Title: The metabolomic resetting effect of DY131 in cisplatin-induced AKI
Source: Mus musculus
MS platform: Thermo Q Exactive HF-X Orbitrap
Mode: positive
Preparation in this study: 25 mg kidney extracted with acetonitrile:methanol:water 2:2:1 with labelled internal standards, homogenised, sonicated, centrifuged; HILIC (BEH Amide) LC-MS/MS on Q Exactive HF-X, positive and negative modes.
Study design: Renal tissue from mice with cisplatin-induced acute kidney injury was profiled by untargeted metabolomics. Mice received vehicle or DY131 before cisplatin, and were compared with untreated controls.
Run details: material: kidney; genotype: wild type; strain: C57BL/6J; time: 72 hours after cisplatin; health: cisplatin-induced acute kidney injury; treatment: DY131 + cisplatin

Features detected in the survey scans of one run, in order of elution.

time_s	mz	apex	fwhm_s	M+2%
429	457.1	6.7e4	6	-
429	310.2	5.8e4	7	-
430	98.1	4.0e5	5	-
430	205.1	3.2e5	4	-
430	172.1	1.8e5	4	-
430	304.1	1.6e5	5	-
430	155.1	4.8e4	32	-
430	203.1	2.1e4	8	-
431	139.1	2.1e5	10	-
431	284.2	1.3e5	16	-
431	189.1	9.6e4	5	-
431	618.1	5.5e4	4	-
431	209.2	4.6e4	21	-
431	93.0	4.3e4	28	-
431	107.1	3.3e4	13	-
431	181.2	3.0e4	39	-
431	179.1	2.3e4	24	-
432	141.1	1.7e5	68	-
432	492.0	1.3e5	4	-
432	510.0	5.8e4	4	-
432	354.2	4.7e4	17	-
432	341.1	2.8e4	8	-
432	151.1	2.7e4	17	-
432	340.2	2.4e4	12	-
433	266.1	6.4e4	7	-
433	146.0	3.7e4	13	-
434	350.1	1.6e5	3	-
434	318.2	3.3e4	4	-
435	164.1	8.9e4	11	-
435	839.1	6.1e4	7	-
435	408.1	5.4e4	3	-
436	213.1	3.7e5	7	-
436	545.1	9.6e4	4	-
436	232.1	7.7e4	6	-
436	191.1	5.3e4	7	-
436	338.1	4.7e4	7	-
436	270.1	1.9e4	6	-
437	139.1	2.1e5	12	-
437	388.2	1.7e5	4	-
437	428.0	1.4e5	4	-
437	286.1	1.4e5	7	-
437	285.1	1.1e5	6	-
437	544.1	6.8e4	4	-
437	256.3	6.7e4	25	-
437	289.1	2.8e4	6	-
437	405.0	2.4e4	8	-
437	150.0	1.5e4	7	-
437	193.0	1.4e4	8	-
438	344.1	2.6e5	4	-
438	298.1	1.5e5	5	-
438	235.1	5.2e4	6	-
438	402.2	3.3e4	6	-
438	340.1	3.0e4	14	-
438	300.2	2.4e4	15	-
438	328.2	2.3e4	9	-
438	483.1	2.2e4	8	-
438	197.1	1.9e4	17	-
438	840.1	1.4e4	7	-
439	249.1	3.5e5	5	9
440	332.1	1.7e5	6	-
440	319.1	1.6e5	4	-
440	219.1	8.9e4	6	-
440	331.1	7.1e4	6	-
440	204.1	6.6e4	10	-
440	260.1	3.9e4	4	-
441	309.1	1.2e5	7	-
441	305.1	3.4e4	6	-
441	451.1	3.1e4	15	-
441	486.0	2.4e4	7	-
441	221.1	1.8e4	8	-
441	508.1	1.4e4	6	-
441	363.1	9.0e4	5	-
441	373.1	5.0e4	5	-
441	151.1	3.4e4	14	-
441	215.0	3.3e4	9	-
441	391.1	3.1e4	4	-
441	278.0	2.2e4	8	-
442	227.1	3.6e5	7	-
442	167.1	3.5e4	68	-
442	514.2	2.5e4	4	-
442	323.2	2.1e4	9	-
443	276.1	4.0e5	4	-
443	575.1	1.5e5	4	-
443	159.1	1.1e5	6	-
443	95.1	9.9e4	44	-
443	284.2	8.7e4	9	-
443	287.1	7.2e4	7	-
443	295.1	4.0e4	5	-
443	117.1	2.8e4	20	-
444	582.1	1.9e5	4	-
444	194.2	1.1e5	58	-
444	361.2	8.7e4	4	-
444	191.1	5.2e4	6	-
444	268.1	5.2e4	8	-
444	381.1	4.3e4	4	-
444	291.2	3.6e4	5	-
444	397.2	1.5e4	9	-
445	275.1	3.0e5	4	-
445	810.1	1.0e5	4	-
445	365.2	7.7e4	8	-
445	238.1	4.9e4	5	-
445	388.2	3.7e4	9	-
446	518.1	2.7e4	5	-
446	211.1	2.0e4	20	-
447	562.1	3.7e5	4	-
447	285.1	2.6e5	6	-
447	500.1	2.4e5	8	-
447	289.2	8.3e4	5	-
447	256.3	6.5e4	12	-
448	389.2	2.2e5	4	-
448	360.1	1.4e5	4	-
448	530.1	8.8e4	11	-
448	338.1	3.4e4	7	-
449	310.2	4.0e5	7	-
449	467.0	9.0e4	6	-
449	485.1	8.0e4	5	-
449	108.1	7.0e4	77	-
449	303.1	5.8e4	3	-
449	392.0	4.0e4	4	-
449	203.1	2.6e4	7	-
449	81.0	2.5e4	31	-
449	119.1	2.4e4	5	-
450	426.0	3.7e5	5	-
450	128.1	3.5e5	71	-
450	370.1	3.2e5	6	-
450	264.0	2.6e5	5	-
450	255.1	2.1e5	5	-
450	468.1	2.0e5	5	-
450	143.1	1.8e5	23	-
450	412.1	1.7e5	4	-
450	184.1	1.7e5	6	-
450	695.1	1.3e5	4	-
450	225.2	1.3e5	11	-
450	380.1	8.0e4	4	-
450	271.1	7.0e4	12	-
450	717.1	6.5e4	5	-
450	106.1	5.9e4	53	-
450	386.0	5.2e4	5	-
450	450.1	3.7e4	8	-
450	233.1	3.4e4	7	-
450	238.2	3.4e4	15	-
450	115.1	2.5e4	47	-
451	208.2	2.8e5	31	-
451	139.1	2.2e5	15	-
451	282.1	2.0e5	5	-
451	191.1	7.4e4	8	-
451	269.1	5.1e4	5	-
451	161.0	4.4e4	4	-
452	204.1	2.5e5	3	-
452	298.1	1.3e5	4	-
452	292.1	5.5e4	14	-
452	317.1	4.0e4	11	-
452	178.0	3.4e4	6	-
452	407.1	3.1e4	4	-
453	288.3	2.1e5	13	-
453	218.1	3.4e4	7	-
453	328.2	3.3e4	11	-
453	217.0	2.5e4	13	-
454	96.0	3.6e5	5	-
454	345.0	3.5e5	4	-
454	168.1	2.8e5	4	-
454	195.0	2.7e5	6	-
454	126.1	2.4e5	6	-
454	405.0	1.9e5	4	-
454	630.1	1.5e5	6	-
454	587.3	1.5e5	4	-
454	98.1	1.5e5	5	-
454	257.0	1.2e5	5	-
454	587.8	1.0e5	3	-
454	190.0	9.8e4	7	-
454	848.1	9.4e4	4	-
454	427.0	8.2e4	7	-
454	214.0	7.7e4	5	-
454	251.0	6.0e4	7	-
454	422.0	5.4e4	4	-
454	955.1	5.3e4	4	-
454	429.0	3.7e4	5	-
454	376.1	2.8e4	4	-
454	419.3	2.4e4	7	-
455	127.1	5.2e4	15	-
455	498.1	3.6e4	4	-
455	318.1	2.5e4	8	-
455	179.1	2.1e4	7	-
456	199.2	4.2e4	52	-
457	364.1	2.8e5	8	-
457	288.2	2.0e5	5	-
457	263.0	1.3e5	10	-
457	542.1	9.8e4	4	-
457	428.0	4.9e4	4	-
457	207.1	2.9e4	7	-
457	508.1	2.0e4	7	-
457	211.1	2.0e4	10	-
457	221.1	1.9e4	4	-
457	234.1	1.7e5	15	-
457	174.1	1.1e5	37	-
457	310.1	8.9e4	11	-
457	266.0	8.9e4	11	-
457	382.1	5.3e4	5	-
457	228.1	3.8e4	26	-
457	146.0	3.0e4	6	-
457	395.2	2.6e4	7	-
457	400.1	1.6e4	4	-
458	182.1	1.8e5	5	-
458	335.1	1.4e5	4	-
458	196.0	5.2e4	23	-
458	232.1	4.5e4	4	-
459	200.1	5.6e4	7	-
459	133.1	4.3e4	15	-
459	338.1	3.2e4	4	-
460	375.1	1.5e5	8	-
460	369.0	7.9e4	7	-
460	287.1	7.6e4	7	-
460	233.1	6.4e4	6	-
460	253.0	4.0e4	6	-
460	177.1	2.9e4	19	-
461	326.1	6.4e4	4	-
461	620.1	4.8e4	4	-
461	167.1	2.1e4	6	-
461	107.1	2.0e4	8	-
462	246.1	3.9e5	4	-
462	284.1	3.2e5	5	-
462	302.1	3.0e5	5	-
462	319.1	2.3e5	5	-
463	341.0	2.2e5	6	-
463	265.0	2.1e5	7	-
463	139.1	1.8e5	9	-
463	420.2	1.4e5	5	-
463	465.1	8.8e4	6	-
463	268.1	7.1e4	6	-
463	256.3	6.7e4	19	-
463	568.2	6.1e4	5	-
463	210.0	5.1e4	10	-
463	199.0	5.0e4	7	-
463	229.1	4.7e4	9	-
463	546.2	4.6e4	8	-
463	288.1	3.8e4	8	-
463	340.1	3.7e4	6	-
463	189.1	1.6e4	9	-
464	282.1	1.9e5	6	-
464	423.0	1.7e5	6	-
464	511.1	1.3e5	4	-
464	264.1	6.6e4	7	-
464	239.1	5.0e4	33	-
464	290.1	4.8e4	5	-
464	299.2	4.4e4	10	-
464	209.2	4.2e4	14	-
464	441.0	3.7e4	5	-
464	302.2	3.7e4	17	-
464	842.1	2.9e4	19	-
464	195.1	2.0e4	22	-
464	103.1	2.0e4	7	-
464	376.1	1.7e4	5	-
465	300.1	9.9e4	5	-
465	202.1	9.0e4	5	-
465	273.1	7.7e4	4	-
465	192.0	6.9e4	8	-
465	327.1	3.6e4	9	-
465	605.1	2.8e4	4	-
465	227.2	2.3e4	9	-
466	204.1	3.8e5	7	-
466	186.1	1.9e5	7	-
466	225.2	1.0e5	23	-
466	200.1	2.8e4	8	-
466	81.0	2.1e4	7	-
466	536.2	2.0e4	10	-
467	584.1	2.8e5	6	-
467	184.1	2.4e5	8	-
467	288.3	1.7e5	14	-
467	322.0	1.7e5	5	-
467	422.0	1.4e5	7	-
467	719.1	7.2e4	5	-
467	915.1	6.9e4	5	-
467	427.0	4.5e4	6	-
467	228.2	3.9e4	29	-
467	324.2	3.7e4	6	-
467	398.1	3.4e4	5	-
467	419.3	3.0e4	13	-
467	650.1	2.9e4	8	-
467	309.2	2.2e4	16	-
467	521.1	2.1e4	5	-
467	213.1	2.0e4	14	-
467	267.1	1.6e4	8	-
468	586.2	3.5e5	5	-
468	371.0	2.8e5	8	-
468	661.1	6.2e4	4	-
468	387.0	6.0e4	5	-
468	178.1	4.1e4	6	-
468	119.0	3.0e4	10	-
468	217.1	2.1e4	19	-
468	294.1	2.1e4	10	-
468	314.1	1.6e4	8	-
469	447.1	2.8e5	4	-
469	324.1	2.2e5	5	-
469	753.1	4.0e4	5	-
469	293.1	2.6e4	8	-
469	502.1	2.0e4	5	-
469	312.2	1.9e4	13	-
469	311.0	1.5e4	9	-
470	428.2	6.2e4	5	-
470	315.1	4.8e4	7	-
470	236.0	3.3e4	13	-
470	296.2	3.1e4	4	-
470	158.1	2.7e4	18	-
470	436.1	2.2e4	7	-
471	456.8	6.1e4	5	-
471	291.1	5.7e4	3	-
471	457.2	2.0e4	5	-
472	277.1	2.3e5	4	-
472	313.0	2.1e5	5	-
472	270.1	1.1e5	4	-
472	230.1	3.6e4	6	-
472	227.2	2.3e4	14	-
472	195.1	2.3e4	6	-
472	214.1	2.2e4	9	-
472	280.1	2.0e4	5	-
472	302.1	2.5e5	6	10
472	341.0	1.8e5	5	-
472	480.2	5.7e4	6	-
472	263.1	5.5e4	3	-
472	338.0	2.4e4	5	-
472	179.1	2.2e4	6	-
472	150.1	1.8e4	26	-
472	493.1	1.4e4	7	-
473	469.1	7.0e4	5	-
473	212.2	5.2e4	28	-
473	505.2	4.4e4	4	-
473	200.1	3.2e4	20	-
473	263.0	2.3e4	9	-
474	486.1	1.3e5	4	-
474	176.0	6.4e4	6	-
474	146.0	2.4e4	11	-
475	663.1	5.8e4	5	-
475	815.1	3.0e4	5	-
475	398.1	1.9e4	6	-
476	281.0	3.8e4	8	-
476	295.1	2.1e4	5	-
477	631.1	2.6e5	4	-
477	365.1	6.3e4	11	-
477	431.2	2.7e4	4	-
477	427.1	2.6e4	7	-
477	389.2	2.1e4	4	-
477	373.9	1.9e4	5	-
477	191.1	1.9e4	20	-
477	279.0	1.7e4	8	-
477	215.1	1.1e4	7	-
478	274.1	3.1e5	6	-
478	288.3	1.8e5	7	-
478	299.1	7.6e4	4	-
478	372.1	7.3e4	6	-
478	219.0	4.2e4	22	-
478	209.1	3.7e4	7	-
478	390.1	3.5e4	14	-
478	483.0	3.5e4	3	-
478	376.1	3.4e4	3	-
478	201.0	2.7e4	17	-
478	317.0	2.0e4	8	-
478	280.2	1.7e4	9	-
478	278.1	1.6e4	4	-
479	242.0	9.9e4	5	-
479	276.1	2.7e4	12	-
479	321.0	2.0e4	10	-
479	402.0	1.9e4	9	-
480	478.1	6.3e4	4	-
480	304.1	6.2e4	7	-
480	80.0	4.3e4	37	-
480	198.1	1.6e4	8	-
481	253.1	2.9e5	5	-
481	291.1	1.5e5	4	-
481	679.1	6.0e4	6	-
482	380.1	2.5e5	5	-
482	219.1	3.3e4	7	-
482	177.1	2.7e4	24	-
483	362.0	2.2e5	11	-
483	387.1	1.6e5	7	-
483	260.1	1.2e5	5	-
483	138.0	1.2e5	10	-
483	256.3	7.6e4	15	-
483	214.1	5.6e4	4	-
483	368.0	4.1e4	7	-
483	270.1	3.4e4	5	-
483	503.1	2.8e4	5	-
483	569.1	2.7e4	5	-
484	327.1	2.6e5	4	-
484	424.1	1.1e5	6	-
484	487.1	9.7e4	6	-
484	494.2	7.1e4	8	-
484	367.0	6.9e4	8	-
484	495.1	6.3e4	5	-
484	377.1	6.3e4	4	-
484	505.1	5.7e4	4	-
484	272.1	5.1e4	5	-
484	441.0	4.9e4	6	-
484	168.1	4.7e4	5	-
484	490.1	3.7e4	7	-
484	183.1	3.5e4	7	-
484	386.0	2.7e4	6	-
484	217.1	2.3e4	16	-
484	211.1	2.2e4	26	-
485	155.0	2.9e5	7	-
485	164.0	1.6e5	10	-
